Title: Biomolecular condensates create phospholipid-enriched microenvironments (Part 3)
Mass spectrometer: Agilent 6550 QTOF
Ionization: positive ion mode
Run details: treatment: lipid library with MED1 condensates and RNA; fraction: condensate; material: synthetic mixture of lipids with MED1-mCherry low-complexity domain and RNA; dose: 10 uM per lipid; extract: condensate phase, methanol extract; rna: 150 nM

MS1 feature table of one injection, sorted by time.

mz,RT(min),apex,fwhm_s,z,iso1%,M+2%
199.134,1.22,1.9e4,9,-,-,-
257.211,1.22,1.9e4,11,-,-,-
163.075,1.22,1.9e4,10,-,-,-
111.044,1.22,1.9e4,7,-,-,-
328.212,1.22,1.8e4,12,-,-,-
325.310,1.22,1.8e4,9,-,-,-
222.149,1.22,1.8e4,10,-,-,-
372.316,1.22,1.8e4,14,-,-,-
259.193,1.22,1.7e4,5,-,-,-
251.199,1.22,1.7e4,9,-,-,-
267.160,1.22,1.7e4,10,-,-,-
305.271,1.22,1.7e4,10,-,-,-
369.338,1.22,1.7e4,9,-,-,-
344.282,1.22,1.7e4,8,-,-,-
582.301,1.22,1.6e4,4,-,-,-
252.240,1.22,1.6e4,10,-,-,-
197.118,1.22,1.6e4,9,-,-,-
554.463,1.22,1.6e4,5,-,-,-
309.205,1.22,1.6e4,6,-,-,-
183.102,1.22,1.6e4,6,-,-,-
265.182,1.22,1.6e4,7,-,-,-
676.469,1.22,1.5e4,6,-,-,-
369.301,1.22,1.5e4,6,-,-,-
604.472,1.22,1.5e4,4,-,-,-
123.044,1.22,1.5e4,7,-,-,-
281.210,1.22,1.4e4,7,-,-,-
265.215,1.22,1.4e4,5,-,-,-
193.123,1.22,1.4e4,7,-,-,-
313.145,1.22,1.4e4,5,-,-,-
279.231,1.22,1.3e4,6,-,-,-
353.340,1.22,1.3e4,5,-,-,-
213.150,1.23,3.1e4,43,-,-,-
227.164,1.23,3.0e4,43,-,-,-
512.417,1.23,2.9e4,8,-,-,-
285.207,1.23,2.8e4,30,-,-,-
195.138,1.23,2.8e4,43,-,-,-
271.191,1.23,2.7e4,27,-,-,-
299.223,1.23,2.6e4,25,-,-,-
260.183,1.23,2.6e4,19,-,-,-
349.347,1.23,2.2e4,14,-,-,-
161.096,1.23,2.2e4,21,-,-,-
540.448,1.23,2.1e4,7,-,-,-
314.271,1.23,2.1e4,16,-,-,-
203.107,1.23,2.0e4,9,-,-,-
355.320,1.23,2.0e4,13,-,-,-
181.122,1.23,2.0e4,10,-,-,-
230.175,1.23,1.9e4,10,-,-,-
246.171,1.23,1.9e4,9,-,-,-
229.144,1.23,1.9e4,10,-,-,-
322.295,1.23,1.9e4,13,-,-,-
95.085,1.23,1.9e4,10,-,-,-
329.272,1.23,1.8e4,7,-,-,-
328.286,1.23,1.8e4,11,-,-,-
253.180,1.23,1.8e4,9,-,-,-
300.255,1.23,1.8e4,10,-,-,-
123.081,1.23,1.8e4,11,-,-,-
301.239,1.23,1.7e4,9,-,-,-
201.106,1.23,1.7e4,8,-,-,-
258.207,1.23,1.7e4,7,-,-,-
353.305,1.23,1.7e4,11,-,-,-
259.158,1.23,1.7e4,8,-,-,-
243.195,1.23,1.7e4,8,-,-,-
281.248,1.23,1.7e4,8,-,-,-
308.280,1.23,1.6e4,8,-,-,-
261.242,1.23,1.6e4,6,-,-,-
278.210,1.23,1.6e4,8,-,-,-
265.253,1.23,1.6e4,6,-,-,-
273.173,1.23,1.6e4,5,-,-,-
232.155,1.23,1.6e4,5,-,-,-
289.251,1.23,1.6e4,6,-,-,-
212.165,1.23,1.6e4,7,-,-,-
317.083,1.23,1.5e4,8,-,-,-
167.107,1.23,1.5e4,7,-,-,-
102.127,1.23,1.5e4,8,-,-,-
629.153,1.23,1.5e4,5,-,-,-
383.352,1.23,1.5e4,8,-,-,-
228.232,1.23,1.5e4,4,-,-,-
352.232,1.23,1.5e4,5,-,-,-
273.208,1.23,1.4e4,8,-,-,-
327.078,1.23,1.4e4,6,-,-,-
225.185,1.23,1.4e4,5,-,-,-
216.160,1.23,1.4e4,5,-,-,-
137.096,1.23,1.4e4,8,-,-,-
308.299,1.23,1.4e4,7,-,-,-
279.269,1.23,1.3e4,4,-,-,-
224.129,1.23,1.3e4,4,-,-,-
287.187,1.23,1.3e4,5,-,-,-
264.196,1.25,1.4e4,7,-,-,-
918.372,1.28,2.3e4,8,1,61,-
926.180,1.28,1.2e4,6,-,-,-
711.344,1.28,1.2e4,7,-,-,-
891.355,1.28,8.4e3,6,-,-,-
907.349,1.30,2.9e4,8,-,-,-
912.165,1.30,1.1e4,6,-,-,-
850.251,1.30,7.2e3,4,-,-,-
1230.369,1.30,6.2e3,5,-,-,-
781.386,1.30,4.9e3,4,-,-,-
1337.077,1.31,1.8e4,5,2,81,-
30.552,1.31,1.6e4,6,-,-,-
30.494,1.31,1.1e4,4,-,-,-
898.149,1.31,9.9e3,5,-,-,-
776.232,1.31,7.3e3,5,1,63,62
833.542,1.31,6.0e3,5,-,-,-
31.497,1.33,2.9e4,6,-,-,-
904.873,1.33,2.9e4,6,1,62,-
31.556,1.33,2.8e4,6,-,-,-
623.386,1.33,2.8e4,7,1,43,-
31.616,1.33,2.1e4,6,-,-,-
695.444,1.33,1.9e4,6,1,48,-
31.437,1.33,1.8e4,6,-,-,-
30.611,1.33,1.6e4,6,-,-,-
1325.898,1.33,1.3e4,5,1,98,-
31.676,1.33,1.3e4,5,-,-,-
607.391,1.33,1.3e4,6,-,-,-
30.670,1.33,1.2e4,6,-,-,-
101.852,1.33,1.1e4,5,-,-,-
683.313,1.33,1.1e4,6,1,45,-
101.657,1.33,1.1e4,5,-,-,-
712.472,1.33,9.8e3,5,-,-,-
31.735,1.33,8.5e3,4,-,-,-
221.152,1.33,8.3e3,5,-,-,-
753.355,1.33,7.7e3,5,-,-,-
30.729,1.33,7.3e3,4,-,-,-
884.133,1.33,7.3e3,5,-,-,-
98.556,1.33,7.0e3,4,-,-,-
101.754,1.33,6.8e3,4,-,-,-
98.750,1.33,6.5e3,5,-,-,-
102.049,1.33,5.9e3,4,-,-,-
702.213,1.33,5.6e3,4,-,-,-
713.355,1.33,5.1e3,4,-,-,-
908.352,1.35,1.7e4,8,-,-,-
575.489,1.35,1.2e4,4,-,-,-
679.447,1.35,9.3e3,5,-,-,-
655.283,1.35,9.3e3,6,-,-,-
674.593,1.35,7.7e3,4,-,-,-
598.391,1.35,7.5e3,6,-,-,-
587.442,1.35,6.9e3,4,-,-,-
814.056,1.35,6.8e3,4,-,-,-
720.334,1.35,5.8e3,4,-,-,-
859.738,1.36,2.0e4,5,1,58,-
547.460,1.36,1.9e4,5,-,-,-
666.566,1.36,1.8e4,4,-,-,-
583.389,1.36,1.5e4,4,-,-,-
708.511,1.36,1.4e4,8,-,-,-
589.460,1.36,1.2e4,4,-,-,-
425.375,1.36,1.0e4,4,-,-,-
419.316,1.36,9.9e3,5,-,-,-
113.132,1.36,9.3e3,4,-,-,-
413.044,1.36,9.0e3,4,-,-,-
764.574,1.36,8.4e3,6,-,-,-
964.817,1.36,8.4e3,4,-,-,-
695.359,1.36,7.1e3,4,-,-,-
599.394,1.36,5.3e3,4,-,-,-
279.231,1.38,1.9e4,4,-,-,-
710.593,1.38,1.5e4,4,-,-,-
457.286,1.38,1.3e4,4,-,-,-
556.443,1.38,1.2e4,4,-,-,-
570.456,1.38,1.1e4,8,-,-,-
1008.843,1.38,9.6e3,4,-,-,-
407.301,1.45,2.4e4,13,-,-,-
181.159,1.45,2.3e4,23,-,-,-
408.308,1.46,2.9e4,15,-,-,-
163.148,1.46,2.8e4,10,-,-,-
212.201,1.50,1.9e4,9,-,-,-
410.373,1.51,3.0e4,13,-,-,-
326.305,1.51,2.7e4,8,-,-,-
284.295,1.51,2.4e4,11,-,-,-
364.354,1.51,2.3e4,8,-,-,-
374.301,1.51,2.2e4,11,-,-,-
412.389,1.53,2.4e4,18,-,-,-
445.383,1.53,1.7e4,16,-,-,-
665.461,1.53,1.7e4,9,-,-,-
432.348,1.55,1.7e4,6,-,-,-
520.422,1.55,1.7e4,5,-,-,-
399.308,1.56,2.5e4,6,-,-,-
400.306,1.56,2.4e4,9,-,-,-
191.179,1.56,2.4e4,8,-,-,-
354.984,1.56,2.2e4,7,-,-,-
225.195,1.56,2.0e4,5,-,-,-
291.262,1.56,1.5e4,8,-,-,-
210.156,1.56,1.2e4,8,-,-,-
904.709,1.58,2.7e4,4,-,-,-
278.249,1.58,2.1e4,11,-,-,-
300.289,1.58,1.9e4,7,-,-,-
341.270,1.58,1.4e4,8,-,-,-
216.159,1.58,9.9e3,7,-,-,-
450.271,1.59,2.5e4,7,-,-,-
255.204,1.59,2.4e4,8,-,-,-
342.301,1.59,1.6e4,9,-,-,-
292.225,1.59,1.4e4,9,-,-,-
307.299,1.59,1.3e4,7,-,-,-
270.244,1.59,1.3e4,8,-,-,-
340.286,1.59,1.3e4,5,-,-,-
135.116,1.59,1.3e4,8,-,-,-
380.277,1.59,1.2e4,8,-,-,-
360.311,1.59,1.1e4,4,-,-,-
222.120,1.59,1.0e4,6,-,-,-
111.044,1.59,1.0e4,6,-,-,-
235.168,1.59,9.1e3,6,-,-,-
444.335,1.61,2.8e4,4,-,-,-
